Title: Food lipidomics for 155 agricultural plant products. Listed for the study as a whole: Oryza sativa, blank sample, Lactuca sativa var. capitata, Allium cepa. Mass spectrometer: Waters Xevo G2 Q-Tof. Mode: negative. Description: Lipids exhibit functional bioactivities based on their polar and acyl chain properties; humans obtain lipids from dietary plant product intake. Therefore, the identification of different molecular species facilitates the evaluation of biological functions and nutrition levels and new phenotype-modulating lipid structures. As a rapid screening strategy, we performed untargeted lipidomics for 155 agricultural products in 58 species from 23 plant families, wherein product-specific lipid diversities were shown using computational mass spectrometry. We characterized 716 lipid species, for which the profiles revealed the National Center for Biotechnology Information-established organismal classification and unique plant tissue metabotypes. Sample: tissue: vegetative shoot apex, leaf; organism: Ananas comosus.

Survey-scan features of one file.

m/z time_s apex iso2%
130.040 288 2.2e2 -
975.626 289 4.2e2 -
1392.836 290 5.9e2 -
661.507 290 3.5e2 -
781.597 290 2.8e2 -
912.614 290 2.7e2 -
896.568 290 2.0e2 -
756.557 291 5.0e2 -
101.935 291 2.5e2 -
687.915 291 2.1e2 -
115.005 291 3.1e2 -
853.606 291 7.2e2 -
872.568 291 5.7e2 -
857.605 291 5.6e2 -
808.607 291 3.2e2 -
900.533 291 3.0e2 -
637.582 291 3.0e2 -
847.583 291 2.9e2 -
734.458 291 2.2e2 -
134.038 291 2.1e2 -
843.588 293 4.7e2 -
846.619 293 3.0e2 -
870.587 293 3.0e2 -
819.652 293 2.9e2 -
714.504 293 2.4e2 -
523.468 293 4.8e2 -
1019.670 293 2.0e2 -
1554.241 294 6.3e2 -
781.616 294 3.5e2 -
516.432 294 2.9e2 -
1264.732 294 1.9e2 -
876.544 294 8.7e2 -
1202.752 294 7.9e2 93
191.017 294 6.1e2 -
689.561 295 3.4e2 -
156.981 295 2.8e2 -
322.719 295 2.5e2 -
652.558 295 2.3e2 -
779.619 296 6.7e2 -
1229.788 296 5.7e2 -
702.515 296 5.1e2 -
817.588 296 3.7e2 -
320.717 296 3.4e2 -
299.199 296 3.0e2 -
847.597 296 2.0e2 -
799.518 296 1.9e2 -
1212.783 296 6.0e2 -
805.593 296 4.6e2 -
322.711 296 3.9e2 -
1205.719 296 3.3e2 -
674.486 297 8.6e2 -
831.588 297 4.6e2 -
677.490 297 3.3e2 -
669.451 297 8.7e2 -
675.490 297 7.6e2 -
599.510 297 3.9e2 -
758.460 297 2.4e2 -
693.451 298 7.2e2 -
1574.284 298 5.1e2 -
826.554 298 3.9e2 -
299.205 298 3.0e2 -
914.580 298 2.2e2 -
693.441 298 4.2e2 -
881.642 299 6.1e2 -
930.650 299 5.6e2 -
173.009 299 3.5e2 -
911.624 299 3.2e2 -
978.477 299 2.0e2 -
101.932 299 2.2e2 -
821.661 300 8.5e2 -
910.632 300 5.1e2 -
1380.814 300 4.8e2 -
858.621 300 4.6e2 -
862.659 301 6.9e2 -
879.652 301 6.8e2 -
1389.838 301 6.2e2 -
1405.834 301 5.3e2 -
918.561 301 4.8e2 -
822.648 301 3.4e2 -
951.518 301 2.4e2 -
485.289 301 8.0e2 -
1379.829 301 7.0e2 -
115.001 301 5.2e2 -
134.035 301 4.0e2 -
739.452 301 2.5e2 -
882.667 301 1.9e2 -
1378.816 301 4.7e2 -
1388.841 301 8.2e2 -
892.647 301 6.8e2 -
831.597 301 6.5e2 -
895.586 301 6.3e2 -
670.926 301 4.4e2 -
793.561 301 3.3e2 -
852.633 302 5.2e2 -
515.418 302 4.7e2 -
693.921 302 4.1e2 -
795.553 302 2.9e2 -
988.641 302 7.2e2 -
822.586 302 6.3e2 -
322.715 302 4.2e2 -
1344.855 302 8.7e2 -
962.682 302 6.7e2 -
676.496 302 4.9e2 -
687.537 302 4.8e2 -
320.719 302 4.8e2 -
946.583 302 3.2e2 -
758.457 302 2.9e2 -
806.568 302 2.1e2 -
953.519 303 5.9e2 -
901.546 303 5.1e2 -
926.620 303 4.3e2 -
197.811 303 2.7e2 -
776.615 303 7.8e2 -
694.432 303 6.8e2 -
159.975 303 2.6e2 -
794.564 303 2.5e2 -
669.460 303 7.8e2 -
702.527 303 4.4e2 -
515.407 303 3.5e2 -
677.501 303 3.3e2 -
716.919 303 3.0e2 -
1067.733 303 8.3e2 -
828.656 303 6.4e2 -
902.554 303 4.6e2 -
142.883 303 4.6e2 -
1102.685 303 3.4e2 -
797.587 303 2.0e2 -
144.883 304 6.6e2 -
111.009 304 3.5e2 -
700.513 304 5.3e2 -
954.527 304 2.7e2 -
286.760 304 2.7e2 -
698.485 304 8.6e2 -
732.569 304 5.5e2 -
734.460 304 4.4e2 -
1164.710 304 3.2e2 -
701.505 304 1.9e2 -
1053.753 304 1.9e2 -
721.542 304 6.2e2 -
322.711 304 3.2e2 -
1089.755 304 3.2e2 -
674.492 305 7.1e2 -
802.563 305 6.1e2 -
953.536 305 5.5e2 -
1043.723 305 3.0e2 -
157.932 305 2.5e2 -
493.454 305 2.4e2 -
1068.723 305 6.4e2 -
191.020 305 5.9e2 -
970.529 305 2.6e2 -
804.571 306 7.7e2 -
821.561 306 3.9e2 -
876.607 306 3.2e2 -
1103.688 306 3.0e2 -
969.512 306 2.3e2 -
694.459 306 2.2e2 -
822.567 306 6.5e2 -
748.550 306 4.5e2 -
1489.097 306 3.9e2 -
805.588 306 2.7e2 -
201.958 306 2.6e2 -
821.573 307 7.7e2 -
1487.090 307 2.9e2 -
827.577 307 2.2e2 -
890.552 308 6.4e2 -
1582.275 308 6.0e2 -
670.449 308 2.9e2 -
320.714 308 2.6e2 -
300.202 308 2.2e2 -
134.896 308 2.0e2 -
889.612 308 2.9e2 -
1180.784 309 7.3e2 -
868.610 309 7.1e2 -
886.552 309 5.8e2 -
656.570 309 3.1e2 -
875.614 309 2.3e2 -
794.555 309 3.2e2 -
845.575 309 2.7e2 -
834.606 309 1.9e2 -
830.592 310 7.1e2 -
599.526 310 6.9e2 -
299.197 310 4.7e2 -
322.718 310 3.6e2 -
195.812 310 2.1e2 -
952.514 310 6.0e2 -
870.628 310 3.6e2 -
694.449 310 2.8e2 -
159.976 311 4.0e2 -
115.005 312 3.7e2 -
134.037 312 3.5e2 -
847.620 312 3.3e2 -
873.640 313 5.6e2 -
1419.857 313 3.4e2 -
832.608 313 3.2e2 -
989.500 313 6.4e2 -
1289.921 314 6.9e2 -
1394.841 314 6.0e2 -
507.478 314 4.7e2 -
930.506 315 4.8e2 -
1001.562 315 4.5e2 -
1007.540 315 3.0e2 -
956.666 316 8.0e2 -
977.689 316 7.3e2 -
1024.527 316 4.8e2 -
693.450 316 3.0e2 -
674.478 316 3.0e2 -
106.040 316 2.5e2 -
320.715 318 6.7e2 -
669.442 318 6.3e2 -
1005.659 318 4.7e2 -
928.705 318 4.2e2 -
521.500 318 3.5e2 -
998.705 318 2.6e2 -
1045.712 320 7.5e2 -
101.935 320 2.5e2 -
700.500 321 3.5e2 -
904.582 322 3.9e2 -
115.001 322 2.6e2 -
107.025 322 2.5e2 -
758.461 322 2.1e2 -
830.602 323 4.6e2 -
173.009 323 4.1e2 -
773.588 324 2.9e2 -
986.633 325 6.8e2 -
123.056 325 3.5e2 -
727.577 325 2.6e2 -
970.547 326 2.8e2 -
942.658 327 6.5e2 -
923.624 327 6.1e2 -
873.636 327 5.7e2 -
698.495 327 4.4e2 -
958.690 327 7.4e2 -
320.723 327 7.0e2 -
1021.714 327 6.8e2 -
938.660 327 5.3e2 -
299.200 327 5.1e2 -
832.644 327 2.6e2 -
828.613 327 2.4e2 -
796.612 328 5.4e2 -
1077.736 328 3.2e2 -
1003.738 328 1.9e2 -
705.522 329 4.3e2 -
805.610 329 3.6e2 -
133.014 329 7.9e2 -
698.484 329 6.2e2 -
1022.728 329 2.8e2 -
930.715 329 2.4e2 -
693.454 329 2.3e2 -
575.457 330 3.0e2 -
941.715 330 6.8e2 -
409.396 330 3.6e2 -
731.551 330 3.2e2 -
101.933 330 2.4e2 -
970.681 331 6.5e2 -
114.997 331 2.1e2 -
1071.722 331 3.9e2 -
1036.526 331 3.9e2 -
830.581 331 3.6e2 -
1039.549 331 2.6e2 -
867.638 332 4.1e2 -
1036.568 332 3.1e2 -
134.898 332 3.1e2 -
1078.764 332 8.3e2 -
1033.752 332 6.0e2 -
990.713 332 5.8e2 -
940.718 332 4.0e2 -
760.595 332 3.5e2 -
916.701 333 6.0e2 -
159.980 333 4.3e2 -
693.445 333 3.5e2 -
1069.729 333 2.9e2 -
700.492 333 3.7e2 -
1059.726 334 8.8e2 -
804.646 334 2.3e2 -
121.039 334 2.0e2 -
672.470 335 6.4e2 -
543.439 335 6.0e2 -
760.607 335 5.2e2 -
759.593 335 4.7e2 -
872.692 335 3.8e2 -
863.656 335 2.7e2 -
696.465 335 8.2e2 -
195.808 335 6.5e2 -
320.718 335 3.5e2 -
771.398 335 3.1e2 -
299.201 336 5.7e2 -
968.586 336 4.9e2 -
134.035 336 2.5e2 -
322.715 336 3.9e2 -
638.589 337 6.5e2 -
137.036 337 2.0e2 -
133.013 337 8.8e2 -
1047.718 337 6.3e2 -
889.670 337 3.3e2 -
111.011 337 3.0e2 -
861.645 337 2.0e2 -
699.493 338 7.5e2 -
668.622 338 7.0e2 -
197.809 338 4.2e2 -
746.635 338 3.2e2 -
1047.702 338 6.0e2 -
654.576 338 3.8e2 -
873.684 338 3.7e2 -
564.473 338 2.0e2 -
191.019 338 3.8e2 -
830.588 338 3.2e2 -
123.054 338 2.0e2 -
144.926 338 1.9e2 -
828.603 339 5.1e2 -
829.603 339 4.5e2 -
706.596 339 4.1e2 -
844.611 339 2.4e2 -
564.462 339 2.0e2 -
144.879 339 6.7e2 -
684.620 339 5.7e2 -
842.624 339 2.9e2 -
1054.724 339 5.0e2 -
1025.740 339 2.3e2 -
638.598 340 6.1e2 -
718.606 340 5.6e2 -
728.640 340 5.4e2 -
320.711 340 5.1e2 -
672.470 340 7.7e2 -
670.454 340 4.8e2 -
700.500 340 3.8e2 -
515.436 340 7.9e2 -
698.477 340 6.1e2 -
898.649 340 5.9e2 -
533.385 340 3.2e2 -
751.614 340 3.1e2 -
574.502 340 2.3e2 -
123.057 340 2.0e2 -
936.651 340 7.9e2 -
902.684 340 7.1e2 -
838.680 340 6.9e2 -
716.590 340 5.1e2 -
842.605 340 4.6e2 -
1055.745 340 3.1e2 -
758.648 341 8.7e2 -
562.472 341 6.1e2 -
1019.686 341 5.2e2 -
669.441 341 3.4e2 -
923.696 341 2.8e2 -
826.642 341 2.4e2 -
142.881 341 5.5e2 -
804.585 341 4.5e2 -
729.642 341 2.6e2 -
860.609 341 2.0e2 -
743.613 341 5.8e2 -
922.707 341 8.2e2 -
998.661 341 7.3e2 -
727.622 341 6.2e2 -
550.528 341 3.9e2 -
121.040 341 3.2e2 -
777.632 341 3.1e2 -
841.594 341 2.8e2 -
106.042 341 2.3e2 -
713.651 342 8.2e2 -
714.632 342 5.7e2 -
693.454 342 4.9e2 -
883.651 342 3.4e2 -
972.698 342 3.2e2 -
717.611 342 2.9e2 -
776.642 342 8.5e2 -
109.037 342 6.7e2 -
322.718 342 4.1e2 -
942.622 342 2.9e2 -
137.009 342 2.8e2 -
1001.664 342 2.8e2 -
156.982 342 1.9e2 -
142.879 342 5.6e2 -
101.935 342 2.9e2 -
957.648 342 2.7e2 -
859.616 342 2.3e2 -
908.663 342 7.8e2 -
897.671 342 5.3e2 -
973.699 342 4.2e2 -
830.597 342 2.7e2 -
726.623 343 6.4e2 -
759.637 343 7.0e2 -
936.657 343 5.8e2 -
923.678 343 5.5e2 -
144.881 343 5.4e2 -
879.646 343 4.3e2 -
714.663 343 1.9e2 -
825.609 343 5.8e2 -
698.488 343 5.5e2 -
989.645 343 3.3e2 -
672.459 343 7.2e2 -
299.208 343 6.8e2 -
1049.560 343 2.1e2 -
191.018 344 4.4e2 -
550.532 344 4.1e2 -
954.712 344 7.0e2 -
970.698 344 5.3e2 -
946.717 344 4.6e2 -
955.724 345 8.2e2 -
1050.559 345 4.3e2 -
1295.122 345 3.4e2 -
146.880 345 2.0e2 -
